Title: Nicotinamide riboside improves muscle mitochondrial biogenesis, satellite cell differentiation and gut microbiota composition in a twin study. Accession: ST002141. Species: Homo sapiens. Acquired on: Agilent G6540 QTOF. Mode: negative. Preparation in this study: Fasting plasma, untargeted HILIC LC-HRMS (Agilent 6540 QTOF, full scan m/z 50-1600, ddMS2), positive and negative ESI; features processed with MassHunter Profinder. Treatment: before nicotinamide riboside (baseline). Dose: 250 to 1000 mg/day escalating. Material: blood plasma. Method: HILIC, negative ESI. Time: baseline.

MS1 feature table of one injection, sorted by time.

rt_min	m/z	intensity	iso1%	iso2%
2.02	470.990	8.8e2	-	-
2.02	370.995	8.4e2	-	-
2.02	532.997	8.1e2	-	-
2.03	396.990	9.9e2	-	-
2.03	719.003	8.7e2	-	-
2.03	616.996	8.7e2	-	-
2.03	666.998	8.0e2	-	-
2.04	458.995	1.2e3	-	-
2.04	538.990	1.1e3	-	-
2.04	516.995	1.1e3	-	-
2.04	531.000	1.1e3	-	-
2.04	434.995	1.1e3	-	-
2.04	384.995	1.0e3	-	-
2.04	564.997	9.6e2	-	-
2.04	344.989	9.3e2	-	-
2.04	380.994	9.2e2	-	-
2.04	827.005	9.1e2	-	-
2.04	342.989	8.2e2	-	-
2.04	424.990	8.1e2	-	-
2.04	563.004	7.9e2	-	-
2.05	560.994	1.0e3	-	-
2.05	635.004	9.5e2	-	-
2.05	733.004	8.3e2	-	-
2.05	703.006	8.2e2	-	-
2.05	230.989	8.2e2	-	-
2.06	550.996	1.0e3	-	-
2.06	693.002	1.0e3	-	-
2.06	462.998	9.5e2	-	-
2.06	515.001	8.8e2	-	-
2.06	673.003	8.5e2	-	-
2.06	316.990	8.2e2	-	-
2.06	492.998	8.1e2	-	-
2.06	113.989	7.8e2	-	-
2.07	522.996	1.2e3	-	-
2.07	511.002	1.1e3	-	-
2.07	480.995	1.1e3	-	-
2.07	699.001	9.6e2	-	-
2.07	396.996	8.5e2	-	-
2.07	628.997	8.0e2	-	-
2.07	548.993	8.0e2	-	-
2.07	346.992	7.9e2	-	-
2.08	608.999	1.1e3	-	-
2.08	454.997	1.1e3	-	-
2.08	306.999	9.9e2	-	-
2.08	839.005	9.7e2	-	-
2.08	788.998	9.2e2	-	-
2.08	658.994	8.9e2	-	-
2.08	781.003	8.7e2	-	-
2.08	568.991	8.7e2	-	-
2.08	476.985	8.5e2	-	-
2.08	929.004	8.3e2	-	-
2.08	460.994	8.1e2	-	-
2.09	585.002	1.0e3	-	-
2.09	488.994	9.7e2	-	-
2.09	506.995	9.6e2	-	-
2.09	471.000	9.0e2	-	-
2.09	322.995	8.9e2	-	-
2.09	338.992	8.4e2	-	-
2.09	557.000	8.3e2	-	-
2.09	380.986	8.2e2	-	-
2.10	250.994	1.1e3	-	-
2.10	450.995	1.0e3	-	-
2.10	331.001	8.9e2	-	-
2.10	366.992	8.5e2	-	-
2.10	694.995	8.3e2	-	-
2.10	262.993	8.2e2	-	-
2.11	536.995	9.9e2	-	-
2.11	516.998	9.6e2	-	-
2.11	256.986	9.2e2	-	-
2.11	280.990	8.9e2	-	-
2.11	526.997	8.8e2	-	-
2.11	512.997	8.3e2	-	-
2.12	259.001	9.9e2	-	-
2.12	687.002	9.8e2	-	-
2.12	701.002	9.6e2	-	-
2.12	502.993	9.2e2	-	-
2.12	632.998	9.1e2	-	-
2.12	442.992	8.7e2	-	-
2.12	643.002	8.1e2	-	-
2.13	244.990	1.2e3	-	-
2.13	501.003	1.1e3	-	-
2.13	562.995	1.0e3	-	-
2.13	552.996	1.0e3	-	-
2.13	320.996	9.6e2	-	-
2.13	402.998	9.0e2	-	-
2.13	722.999	8.0e2	-	-
2.13	753.004	7.9e2	-	-
2.13	749.005	7.9e2	-	-
2.14	400.994	1.1e3	-	-
2.14	379.000	9.2e2	-	-
2.14	714.998	8.1e2	-	-
2.14	386.986	8.0e2	-	-
2.15	334.993	1.1e3	-	-
2.15	708.997	8.6e2	-	-
2.15	757.003	8.3e2	-	-
2.15	507.002	7.9e2	-	-
2.16	626.998	9.7e2	-	-
2.17	482.995	1.1e3	-	-
2.17	373.002	1.0e3	-	-
2.17	388.996	9.5e2	-	-
2.17	392.992	9.4e2	-	-
2.17	516.986	8.5e2	-	-
2.18	420.996	1.0e3	-	-
2.18	683.006	9.6e2	-	-
2.18	448.997	9.3e2	-	-
2.18	453.000	9.2e2	-	-
2.18	665.005	8.7e2	-	-
2.18	654.993	7.9e2	-	-
2.19	341.001	1.1e3	-	-
2.19	506.991	9.3e2	-	-
2.19	464.996	9.0e2	-	-
2.20	380.995	9.4e2	-	-
2.20	657.002	9.4e2	-	-
2.20	590.997	9.1e2	-	-
2.20	741.004	8.7e2	-	-
2.20	490.990	8.1e2	-	-
2.20	640.999	7.9e2	-	-
2.21	661.002	1.1e3	-	-
2.21	604.998	9.9e2	-	-
2.21	280.989	9.2e2	-	-
2.21	534.989	8.5e2	-	-
2.21	527.001	8.3e2	-	-
2.21	292.990	8.1e2	-	-
2.22	500.995	1.0e3	-	-
2.22	534.996	1.0e3	-	-
2.22	480.998	9.8e2	-	-
2.22	696.999	9.3e2	-	-
2.22	474.994	9.1e2	-	-
2.22	492.993	9.1e2	-	-
2.22	242.988	8.8e2	-	-
2.22	707.011	8.4e2	-	-
2.22	702.998	7.9e2	-	-
2.23	298.994	1.2e3	-	-
2.23	659.001	9.8e2	-	-
2.23	528.995	8.1e2	-	-
2.24	502.997	8.9e2	-	-
2.24	438.998	8.5e2	-	-
2.24	738.999	8.4e2	-	-
2.24	889.005	8.1e2	-	-
2.24	572.992	7.9e2	-	-
2.25	484.995	1.0e3	-	-
2.25	368.986	9.8e2	-	-
2.26	384.992	8.9e2	-	-
2.26	322.992	8.1e2	-	-
2.27	356.998	9.7e2	-	-
2.27	588.999	8.7e2	-	-
2.27	398.995	8.3e2	-	-
2.28	550.997	1.0e3	-	-
2.28	518.991	9.9e2	-	-
2.28	344.988	9.2e2	-	-
2.28	544.993	8.8e2	-	-
2.28	700.991	8.5e2	-	-
2.28	286.989	8.3e2	-	-
2.28	673.000	8.0e2	63	-
2.29	430.999	1.1e3	-	-
2.29	679.006	9.7e2	-	-
2.29	446.991	8.7e2	-	-
2.29	564.991	8.6e2	-	-
2.29	348.996	7.9e2	-	-
2.30	318.988	1.2e3	-	-
2.30	622.998	1.1e3	-	-
2.30	498.996	1.0e3	-	-
2.30	651.000	8.3e2	-	-
2.30	624.994	8.3e2	-	-
2.30	736.996	8.0e2	-	-
2.31	356.993	1.2e3	-	-
2.31	440.993	9.9e2	-	-
2.31	415.000	8.8e2	-	-
2.31	236.980	8.0e2	-	-
2.32	596.999	1.1e3	-	-
2.32	488.999	1.0e3	-	-
2.32	338.996	1.0e3	-	-
2.32	583.002	9.2e2	-	-
2.32	713.005	9.2e2	-	-
2.32	314.987	9.1e2	-	-
2.32	510.998	8.9e2	-	-
2.32	364.993	8.5e2	-	-
2.32	426.989	8.4e2	-	-
2.32	715.005	7.9e2	-	-
2.33	420.997	9.2e2	-	-
2.33	470.991	8.7e2	-	-
2.33	428.995	8.7e2	-	-
2.33	492.999	8.3e2	-	-
2.33	749.001	8.0e2	-	-
2.33	716.998	7.9e2	-	-
2.34	442.995	8.0e2	-	-
2.35	280.984	8.6e2	-	-
2.35	372.999	8.4e2	-	-
2.35	648.999	8.4e2	-	-
2.35	654.998	8.3e2	-	-
2.35	662.996	8.0e2	-	-
2.36	309.000	1.2e3	-	-
2.36	316.988	8.0e2	-	-
2.36	925.012	8.0e2	-	-
2.36	765.000	7.9e2	-	-
2.37	183.015	1.2e3	-	-
2.37	424.990	1.1e3	-	-
2.37	402.995	1.1e3	-	-
2.37	531.003	9.0e2	-	-
2.37	487.002	8.1e2	-	-
2.38	616.999	9.8e2	-	-
2.38	368.993	9.0e2	-	-
2.38	290.992	8.9e2	-	-
2.38	388.998	8.3e2	-	-
2.39	356.990	8.7e2	-	-
2.39	306.999	8.4e2	-	-
2.40	565.000	1.0e3	-	-
2.40	226.993	9.3e2	-	-
2.40	292.989	9.1e2	-	-
2.40	638.992	9.0e2	-	-
2.40	801.005	8.8e2	-	-
2.40	360.994	8.7e2	-	-
2.40	539.001	8.2e2	-	-
2.41	540.999	1.0e3	-	-
2.41	488.995	9.4e2	-	-
2.41	350.990	9.4e2	-	-
2.41	568.998	8.7e2	-	-
2.41	777.005	8.2e2	-	-
2.41	847.000	7.9e2	-	-
2.42	769.004	1.0e3	-	-
2.42	444.992	9.3e2	-	-
2.42	556.997	8.9e2	-	-
2.42	119.036	8.7e2	-	-
2.43	300.996	9.4e2	-	-
2.43	695.001	9.2e2	-	-
2.43	501.003	8.0e2	-	-
2.44	647.001	1.1e3	-	-
2.44	550.989	1.0e3	-	-
2.44	410.992	9.6e2	-	-
2.44	581.000	9.6e2	-	-
2.44	538.991	9.1e2	-	-
2.44	559.001	8.9e2	-	-
2.44	577.005	8.4e2	-	-
2.44	831.007	8.3e2	-	-
2.44	659.003	7.8e2	-	-
2.45	563.004	8.9e2	-	-
2.45	384.997	8.8e2	-	-
2.46	441.000	1.2e3	-	-
2.46	396.998	9.8e2	-	-
2.46	430.995	9.2e2	-	-
2.46	590.997	9.1e2	-	-
2.46	732.999	8.4e2	-	-
2.47	512.997	1.1e3	-	-
2.47	418.996	9.9e2	-	-
2.47	689.000	9.8e2	-	-
2.47	256.990	8.3e2	-	-
2.47	625.005	8.1e2	-	-
2.47	743.004	7.8e2	-	-
2.48	368.988	1.0e3	-	-
2.48	540.994	1.0e3	-	-
2.48	486.995	9.7e2	-	-
2.48	502.996	8.5e2	-	-
2.48	619.002	8.1e2	-	-
2.48	773.010	8.0e2	-	-
2.48	571.003	8.0e2	-	-
2.48	765.006	8.0e2	-	-
2.49	230.989	1.2e3	-	-
2.49	406.992	1.1e3	-	-
2.49	615.000	1.0e3	-	-
2.49	574.997	1.0e3	-	-
2.49	201.035	9.9e2	-	-
2.49	482.999	9.6e2	-	-
2.49	480.993	9.5e2	-	-
2.49	707.000	9.0e2	-	-
2.49	288.996	8.9e2	-	-
2.49	470.998	8.9e2	-	-
2.49	667.001	8.8e2	-	-
2.49	448.996	8.4e2	-	-
2.49	829.006	8.1e2	-	-
2.49	320.999	7.8e2	-	-
2.50	885.549	1.2e3	52	-
2.50	566.999	1.1e3	-	-
2.50	484.996	1.1e3	-	-
2.50	322.995	1.1e3	-	-
2.50	705.002	1.1e3	-	-
2.50	520.996	1.1e3	-	-
2.50	693.004	1.1e3	-	-
2.50	701.001	1.0e3	-	-
2.50	412.996	9.7e2	-	-
2.50	304.986	9.5e2	-	-
2.50	294.990	9.3e2	-	-
2.50	719.003	8.8e2	-	-
2.50	639.002	8.7e2	-	-
2.50	610.997	8.1e2	-	-
2.51	466.997	1.2e3	-	-
2.51	456.994	1.2e3	-	-
2.51	526.992	1.1e3	-	-
2.51	446.992	1.1e3	-	-
2.51	332.997	1.0e3	-	-
2.51	594.997	1.0e3	-	-
2.51	463.000	9.8e2	-	-
2.51	663.004	9.8e2	-	-
2.51	518.998	9.7e2	-	-
2.51	274.995	9.3e2	-	-
2.51	749.009	9.3e2	-	-
2.51	645.005	9.0e2	-	-
2.51	592.999	8.9e2	-	-
2.51	709.002	8.8e2	-	-
2.51	465.002	8.6e2	-	-
2.51	727.000	8.6e2	-	-
2.51	751.005	8.2e2	-	-
2.51	827.006	8.2e2	-	-
2.51	872.991	8.1e2	-	-
2.51	262.993	8.1e2	-	-
2.51	803.001	7.9e2	-	-
2.51	656.999	7.8e2	-	-
2.52	356.994	1.2e3	-	-
2.52	376.989	1.2e3	-	-
2.52	500.995	1.2e3	-	-
2.52	440.996	1.1e3	-	-
2.52	549.000	1.1e3	-	-
2.52	336.993	1.1e3	-	-
2.52	505.000	1.1e3	-	-
2.52	228.991	1.1e3	-	-
2.52	524.993	1.0e3	-	-
2.52	252.992	1.0e3	-	-
2.52	464.995	9.6e2	-	-
2.52	542.998	9.6e2	-	-
2.52	624.998	9.4e2	42	-
2.52	607.000	9.2e2	-	-
2.52	302.990	8.8e2	-	-
2.52	635.002	8.7e2	-	-
2.52	479.001	8.7e2	-	-
2.52	683.003	8.7e2	-	-
2.52	384.991	8.6e2	-	-
2.52	779.000	8.6e2	-	-
2.52	747.000	8.5e2	-	-
2.52	562.992	8.0e2	-	-
2.54	535.000	1.2e3	-	-
2.54	506.993	1.1e3	-	-
2.54	560.996	1.0e3	-	-
2.54	296.997	1.0e3	-	-
2.54	613.000	1.0e3	-	-
2.54	346.994	1.0e3	-	-
2.54	554.996	9.9e2	-	-
2.54	470.996	9.9e2	-	-
2.54	600.998	9.9e2	-	-
2.54	691.001	9.5e2	-	-
2.54	655.003	9.3e2	-	-
2.54	367.000	9.3e2	-	-
2.54	490.992	9.2e2	-	-
2.54	450.990	9.0e2	-	-
2.54	354.995	8.7e2	-	-
2.54	687.002	8.2e2	-	-
2.55	511.000	1.0e3	-	-
2.55	476.991	9.3e2	-	-
2.55	710.999	8.2e2	-	-
2.55	757.007	8.0e2	-	-
2.56	602.998	1.1e3	-	-
2.56	651.004	1.0e3	-	-
2.56	426.989	9.9e2	-	-
2.56	306.995	9.8e2	-	-
2.56	529.001	9.0e2	-	-
2.56	582.991	8.9e2	-	-
2.56	789.006	7.9e2	-	-
2.57	759.009	9.7e2	-	-
2.57	494.998	9.2e2	-	-
2.57	492.999	9.0e2	-	-
2.57	630.998	8.7e2	-	-
2.58	300.993	1.2e3	-	-
2.58	386.988	1.2e3	-	-
2.58	605.002	1.0e3	-	-
2.58	378.998	9.2e2	-	-
2.58	563.001	8.7e2	-	-
2.59	436.990	1.2e3	-	-
2.59	472.997	1.1e3	-	-
2.59	490.996	1.1e3	-	-
2.59	525.002	1.1e3	-	-
2.59	388.996	9.7e2	-	-
2.59	226.994	8.9e2	-	-
2.59	442.997	8.3e2	-	-
2.59	584.997	8.3e2	-	-
2.59	781.005	8.1e2	-	-
2.59	410.992	8.0e2	-	-
2.60	514.997	1.0e3	-	-
2.60	517.000	9.9e2	-	-
2.60	737.003	8.2e2	-	-
2.60	360.988	7.9e2	-	-
2.61	388.990	1.0e3	-	-
2.61	256.987	8.5e2	-	-
2.61	620.991	8.4e2	-	-
2.62	576.995	8.9e2	-	-
2.62	384.989	8.0e2	-	-
2.63	432.992	1.2e3	-	-
2.63	424.987	1.2e3	-	-
2.63	342.030	1.0e3	-	-
2.63	488.992	9.7e2	-	-
2.63	681.001	9.0e2	-	-
2.63	504.998	8.2e2	-	-
2.63	420.988	8.1e2	-	-
2.63	380.995	8.0e2	-	-
2.63	766.997	8.0e2	-	-
2.64	416.997	1.1e3	-	-
2.64	500.997	1.1e3	-	-
2.64	296.999	1.0e3	-	-
2.64	455.000	1.0e3	-	-
2.64	354.989	9.1e2	-	-
2.64	498.995	8.2e2	-	-
2.64	653.001	8.1e2	-	-
2.65	670.994	9.5e2	-	-
